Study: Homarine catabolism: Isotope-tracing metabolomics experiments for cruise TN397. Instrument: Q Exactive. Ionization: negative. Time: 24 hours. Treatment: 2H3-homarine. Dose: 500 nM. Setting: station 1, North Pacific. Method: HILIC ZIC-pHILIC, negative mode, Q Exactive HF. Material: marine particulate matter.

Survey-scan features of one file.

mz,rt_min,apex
216.0890,20.96,6.5e4
154.0614,20.96,6.3e4
115.0291,20.96,5.8e4
126.0299,20.96,5.4e4
158.0464,20.96,5.3e4
161.0825,20.96,5.1e4
191.0570,20.96,5.0e4
95.0604,20.96,5.0e4
61.0086,21.00,9.1e4
214.0800,21.00,8.3e4
110.0430,21.01,9.4e4
61.0272,21.01,8.2e4
184.0624,21.01,7.3e4
159.0303,21.01,5.9e4
263.9119,21.03,5.4e4
66.0085,21.10,3.9e5
76.9868,21.10,3.0e5
108.0193,21.10,2.5e5
111.0189,21.10,1.7e5
140.0457,21.10,1.1e5
79.0290,21.10,6.3e4
122.0350,21.14,4.8e5
171.0669,21.14,2.0e5
137.0347,21.14,1.7e5
149.0460,21.14,1.5e5
152.0458,21.14,1.4e5
161.0461,21.14,1.4e5
177.0776,21.14,1.2e5
214.0811,21.15,8.1e4
61.0021,21.18,1.7e5
61.0086,21.18,8.1e4
145.0512,21.23,5.6e5
136.0508,21.23,5.0e5
134.0351,21.23,4.2e5
131.0354,21.23,4.1e5
118.0400,21.23,4.0e5
93.0083,21.23,3.6e5
163.0618,21.23,3.6e5
107.0240,21.23,3.6e5
90.0087,21.23,3.5e5
130.0401,21.23,3.3e5
133.0510,21.23,3.1e5
150.0665,21.23,2.7e5
157.0512,21.23,2.7e5
171.0669,21.23,2.6e5
121.0397,21.23,2.5e5
108.0193,21.23,2.3e5
162.0666,21.23,1.8e5
160.0508,21.23,1.7e5
161.0461,21.23,1.6e5
187.0621,21.23,1.4e5
123.0189,21.23,9.6e4
61.0050,21.23,5.9e4
174.0667,21.23,5.4e4
61.9959,21.28,5.2e5
61.0087,21.28,1.3e5
61.0270,21.28,7.4e4
145.0511,21.29,4.8e5
148.0508,21.29,3.9e5
90.0086,21.29,3.2e5
131.0354,21.29,2.8e5
163.0618,21.29,2.7e5
93.0083,21.29,2.6e5
130.0402,21.29,2.5e5
118.0400,21.29,2.3e5
133.0510,21.29,2.0e5
157.0513,21.29,1.8e5
121.0397,21.29,1.6e5
205.1595,21.35,6.8e4
198.0782,21.35,6.7e4
112.0142,21.35,5.4e4
132.9834,21.37,5.6e5
122.0350,21.37,3.3e5
66.0085,21.37,2.9e5
131.0355,21.37,2.0e5
84.0192,21.37,1.1e5
125.0347,21.43,1.8e5
159.0669,21.43,1.8e5
98.9657,21.45,5.0e5
61.9959,21.45,4.8e5
61.0019,21.49,2.0e5
61.0368,21.53,6.4e4
61.0087,21.54,1.2e5
61.0273,21.54,9.7e4
133.9842,21.57,1.6e5
61.0166,21.59,5.0e5
61.0174,21.61,3.4e5
122.0350,21.61,3.2e5
88.9869,21.61,5.1e4
214.0807,21.64,9.0e4
132.9834,21.71,5.7e5
263.9119,21.71,6.2e4
61.9961,21.73,4.3e5
82.0287,21.75,5.4e5
122.0350,21.75,4.7e5
66.0085,21.75,4.4e5
95.0240,21.75,3.7e5
107.0240,21.75,3.4e5
76.9869,21.75,3.3e5
110.0349,21.75,2.8e5
163.0618,21.75,2.7e5
65.9974,21.75,2.6e5
125.0346,21.75,2.4e5
150.0665,21.75,2.1e5
138.0664,21.75,2.1e5
69.0082,21.75,1.4e5
67.0289,21.75,1.3e5
152.0458,21.75,1.3e5
96.0080,21.75,1.3e5
127.0503,21.75,1.1e5
76.0028,21.75,1.1e5
94.0035,21.75,1.0e5
104.0243,21.75,9.8e4
135.0303,21.75,8.4e4
120.0193,21.75,7.4e4
150.0301,21.75,7.3e4
173.0826,21.75,7.0e4
172.0622,21.75,6.9e4
179.0568,21.75,6.6e4
160.0621,21.75,6.5e4
85.0396,21.75,6.1e4
126.0299,21.75,6.0e4
164.0822,21.75,5.2e4
79.0290,21.75,5.2e4
90.0087,21.79,2.1e5
157.0513,21.79,1.8e5
171.0670,21.79,1.5e5
119.0241,21.79,9.8e4
199.1700,21.79,5.3e4
190.0730,21.79,5.1e4
136.0507,21.81,5.8e5
132.0558,21.81,5.8e5
145.0511,21.81,4.6e5
148.0508,21.81,4.0e5
134.0350,21.81,3.5e5
131.0354,21.81,3.4e5
105.0447,21.81,3.4e5
124.0506,21.81,3.2e5
120.0557,21.81,2.9e5
93.0083,21.81,2.8e5
108.0193,21.81,2.6e5
121.0509,21.81,2.5e5
118.0401,21.81,2.4e5
111.0190,21.81,2.2e5
175.0619,21.81,2.2e5
159.0669,21.81,2.1e5
121.0397,21.81,2.0e5
133.0510,21.81,2.0e5
130.0401,21.81,1.9e5
149.0461,21.81,1.8e5
84.0192,21.81,1.7e5
161.0461,21.81,1.4e5
162.0665,21.81,1.4e5
94.0287,21.81,1.4e5
147.0668,21.81,1.3e5
177.0776,21.81,1.3e5
166.0615,21.81,1.3e5
94.0036,21.81,1.1e5
139.0504,21.81,1.1e5
98.0349,21.81,1.1e5
116.0244,21.81,1.0e5
202.0730,21.81,1.0e5
187.0621,21.81,9.4e4
135.0555,21.81,8.4e4
186.0780,21.81,8.4e4
108.0557,21.81,8.2e4
134.0714,21.81,7.8e4
191.0570,21.81,7.4e4
146.0715,21.81,7.1e4
137.0460,21.81,7.1e4
117.0198,21.81,6.5e4
193.0727,21.81,6.5e4
154.0614,21.81,5.8e4
201.0779,21.81,5.6e4
127.0139,21.81,5.6e4
178.0616,21.81,5.2e4
165.0406,21.81,5.1e4
165.0775,21.81,5.0e4
115.0139,21.81,4.9e4
214.0813,21.83,9.1e4
61.0088,21.95,1.7e5
61.0271,21.95,8.6e4
117.0188,21.97,9.4e4
122.0349,21.98,4.6e5
120.0557,21.98,3.7e5
84.0080,21.98,1.5e5
114.0186,21.98,1.3e5
210.0593,21.98,1.1e5
61.0042,21.98,9.8e4
61.9959,22.00,4.9e5
133.0591,22.00,5.6e4
61.0431,22.00,5.4e4
98.9657,22.01,4.0e5
93.0193,22.01,4.9e4
162.0666,22.04,1.8e5
173.0463,22.04,1.3e5
173.0826,22.04,8.7e4
184.0624,22.04,6.6e4
151.0617,22.04,5.5e4
96.9590,22.06,5.2e5
121.0509,22.07,3.2e5
171.0670,22.07,2.2e5
116.0244,22.07,1.9e5
147.0668,22.07,1.8e5
161.0462,22.07,1.6e5
119.0241,22.07,1.5e5
133.0398,22.07,1.3e5
186.0780,22.07,1.2e5
144.0559,22.07,1.1e5
108.0557,22.07,1.0e5
202.0732,22.07,9.8e4
61.0270,22.07,8.0e4
201.0779,22.07,6.9e4
108.0386,22.07,6.9e4
176.0459,22.07,6.5e4
156.0560,22.07,5.7e4
134.9810,22.09,1.9e5
137.0348,22.11,1.8e5
139.0505,22.11,1.2e5
165.0408,22.11,5.9e4
136.0507,22.12,5.2e5
61.0175,22.12,4.6e5
131.0354,22.12,4.0e5
107.0240,22.12,3.5e5
107.0433,22.12,3.1e5
133.0510,22.12,3.0e5
108.0193,22.12,2.6e5
125.0347,22.12,2.5e5
189.0777,22.12,1.7e5
177.0777,22.12,1.4e5
138.0665,22.12,1.4e5
96.0556,22.12,1.3e5
96.0081,22.12,1.2e5
166.0616,22.12,1.1e5
110.0431,22.12,9.8e4
135.0302,22.12,9.5e4
151.0505,22.12,8.4e4
165.0776,22.12,6.0e4
159.0300,22.12,5.6e4
109.9410,22.14,5.0e4
61.0087,22.15,1.6e5
211.9119,22.15,5.6e4
214.0809,22.17,1.0e5
187.0620,22.18,1.2e5
150.0665,22.23,3.3e5
159.0669,22.23,2.8e5
160.0509,22.23,1.8e5
94.0287,22.23,1.6e5
146.0716,22.23,1.4e5
146.0352,22.23,1.2e5
133.0591,22.23,9.5e4
193.0727,22.23,8.5e4
198.0782,22.23,8.1e4
185.0828,22.23,8.0e4
178.0616,22.23,7.8e4
92.0325,22.23,7.6e4
119.0605,22.23,7.1e4
137.0460,22.23,7.0e4
205.0729,22.23,6.9e4
94.0400,22.23,6.8e4
174.0780,22.23,6.6e4
174.0667,22.23,6.5e4
151.0617,22.23,6.4e4
161.0826,22.23,6.3e4
135.0191,22.23,6.2e4
183.0671,22.23,6.2e4
149.0348,22.23,6.2e4
191.0571,22.23,6.0e4
135.0667,22.23,5.5e4
228.0889,22.23,5.1e4
227.0576,22.23,4.9e4
123.0190,22.26,9.3e4
134.0714,22.26,8.8e4
216.0889,22.26,7.4e4
82.9599,22.26,6.0e4
147.0304,22.26,5.7e4
137.9397,22.28,9.0e4
190.0729,22.28,8.4e4
61.0088,22.31,1.4e5
122.0350,22.32,5.5e5
105.0448,22.32,4.5e5
131.0354,22.32,4.2e5
163.0618,22.32,3.8e5
90.0087,22.32,3.4e5
121.0397,22.32,2.5e5
157.0512,22.32,2.1e5
149.0460,22.32,1.9e5
152.0458,22.32,1.6e5
120.0193,22.32,1.0e5
127.0503,22.32,9.5e4
132.0194,22.32,6.4e4
136.0507,22.34,5.9e5
82.0287,22.34,5.8e5
145.0511,22.34,5.8e5
148.0508,22.34,5.8e5
66.0085,22.34,5.2e5
76.9869,22.34,5.1e5
81.0447,22.34,5.0e5
134.0351,22.34,4.4e5
95.0240,22.34,4.2e5
107.0240,22.34,4.1e5
110.0349,22.34,3.9e5
93.0083,22.34,3.6e5
130.0401,22.34,3.3e5
118.0400,22.34,3.3e5
108.0193,22.34,3.1e5
65.9974,22.34,2.4e5
125.0347,22.34,2.4e5
175.0620,22.34,2.3e5
111.0190,22.34,2.2e5
147.0668,22.34,2.0e5
84.0192,22.34,1.6e5
67.0289,22.34,1.5e5
89.0134,22.34,1.4e5
98.0349,22.34,1.3e5
76.0029,22.34,1.2e5
164.0459,22.34,1.2e5
135.0555,22.34,1.2e5
140.0456,22.34,1.2e5
73.0158,22.34,1.0e5
84.0273,22.34,8.7e4
158.0464,22.34,7.2e4
115.0292,22.34,7.2e4
117.0198,22.34,7.0e4
200.0574,22.34,5.5e4
61.0175,22.35,4.3e5
61.0023,22.35,2.0e5
68.0243,22.37,5.7e4
61.0271,22.40,7.8e4
61.0088,22.42,1.2e5
122.0349,22.45,5.4e5
66.0085,22.45,5.4e5
69.0083,22.45,2.2e5
133.0510,22.45,2.1e5
94.0035,22.45,1.3e5
104.0243,22.45,1.1e5
154.0614,22.45,6.9e4
61.0368,22.46,6.1e4
122.0350,22.56,2.5e5
61.0087,22.62,1.2e5
122.0350,22.63,5.9e5
148.0508,22.63,5.7e5
145.0512,22.63,5.4e5
107.0240,22.63,4.7e5
66.0085,22.63,4.6e5
163.0618,22.63,4.3e5
110.0349,22.63,3.9e5
134.0351,22.63,3.9e5
131.0354,22.63,3.4e5
108.0193,22.63,3.2e5
93.0083,22.63,3.2e5
121.0510,22.63,3.2e5
125.0346,22.63,3.1e5
107.0433,22.63,3.1e5
65.9974,22.63,3.1e5
130.0401,22.63,2.7e5
133.0510,22.63,2.6e5
150.0665,22.63,2.5e5
157.0512,22.63,2.4e5
90.0087,22.63,2.4e5
175.0620,22.63,2.3e5
69.0082,22.63,2.3e5
121.0397,22.63,2.2e5
111.0190,22.63,2.2e5
118.0400,22.63,2.2e5
147.0668,22.63,2.1e5
137.0348,22.63,2.0e5
162.0666,22.63,1.9e5
159.0669,22.63,1.8e5
138.0664,22.63,1.7e5
152.0458,22.63,1.7e5
119.0241,22.63,1.5e5
116.0244,22.63,1.5e5
84.0192,22.63,1.4e5
164.0459,22.63,1.4e5
161.0462,22.63,1.4e5
139.0504,22.63,1.3e5
104.0243,22.63,1.2e5
172.0622,22.63,1.2e5
202.0732,22.63,1.1e5
150.0301,22.63,1.1e5
123.0190,22.63,1.0e5
137.0460,22.63,9.6e4
108.0557,22.63,9.5e4
79.0290,22.63,7.9e4
190.0730,22.63,7.7e4
95.9791,22.63,7.6e4
198.0782,22.63,7.3e4
115.0139,22.63,6.7e4
147.0305,22.63,5.7e4
85.0396,22.63,5.5e4
85.0032,22.63,5.5e4
214.0812,22.65,8.4e4
76.9869,22.70,3.7e5
122.0349,22.70,2.3e5
61.9961,22.71,4.7e5
76.9902,22.71,4.3e5
61.0368,22.71,5.9e4
256.9468,22.71,5.2e4
90.0087,22.77,1.0e5
